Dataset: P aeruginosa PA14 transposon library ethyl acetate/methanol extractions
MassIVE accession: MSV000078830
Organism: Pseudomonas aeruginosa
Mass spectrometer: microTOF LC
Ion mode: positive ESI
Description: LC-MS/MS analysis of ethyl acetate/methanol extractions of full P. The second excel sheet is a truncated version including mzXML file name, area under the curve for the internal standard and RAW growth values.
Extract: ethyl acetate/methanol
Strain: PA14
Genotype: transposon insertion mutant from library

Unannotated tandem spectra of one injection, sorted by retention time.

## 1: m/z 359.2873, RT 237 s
159.0678; 145
172.0785; 71
175.0625; 73
186.0909; 45
199.8849; 75
222.0323; 47
260.1646; 999
261.1701; 186
297.1664; 47
298.2662; 44

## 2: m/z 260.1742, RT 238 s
146.0632; 141
147.0697; 189
158.0623; 98
159.0696; 615
162.0567; 158
172.0784; 219
175.0658; 999
176.0694; 157
186.0924; 275
188.0732; 193

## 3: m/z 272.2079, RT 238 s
159.0693; 830
168.0820; 153
172.0771; 575
173.0837; 113
175.0654; 84
184.0771; 791
185.0822; 483
186.0908; 226
199.0929; 73
270.1880; 999

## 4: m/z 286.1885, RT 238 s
158.0590; 436
159.0695; 835
162.0610; 576
172.0780; 482
174.0587; 372
175.0624; 999
184.0781; 820
185.0847; 327
198.0929; 750
212.1081; 308

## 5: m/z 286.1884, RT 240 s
158.0613; 193
159.0676; 999
162.0547; 524
175.0620; 825
176.0685; 199
184.0757; 504
188.0703; 445
198.0909; 568
199.0949; 191
226.1270; 205

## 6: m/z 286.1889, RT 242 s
146.0580; 169
158.0615; 385
159.0673; 999
162.0542; 348
172.0735; 245
175.0638; 490
184.0788; 704
186.0838; 297
188.0706; 172
198.0899; 504

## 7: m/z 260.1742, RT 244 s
146.0616; 156
147.0688; 210
175.0648; 999
176.0682; 97
188.0720; 198
189.0770; 55

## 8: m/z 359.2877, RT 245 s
120.0628; 59
175.0619; 105
176.0640; 99
260.1685; 999
261.1678; 213

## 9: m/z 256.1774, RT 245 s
131.0522; 53
146.0597; 184
147.0661; 256
159.0686; 130
162.0522; 91
175.0618; 999
185.0861; 80
186.0568; 416
188.0684; 141
189.0785; 80

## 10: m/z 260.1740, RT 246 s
146.0619; 148
147.0697; 204
175.0662; 999
176.0680; 124
188.0728; 163
189.0776; 48

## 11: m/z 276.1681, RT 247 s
146.0592; 97
147.0710; 89
159.0656; 169
172.0772; 127
175.0623; 999
188.0683; 207
189.0767; 136
202.0860; 129
273.2010; 93
274.1843; 809

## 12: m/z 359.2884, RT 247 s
107.0871; 59
153.1396; 57
175.0622; 91
188.0701; 73
229.1553; 116
230.0342; 48
260.1666; 999
261.1718; 209
262.1764; 52
287.1109; 55
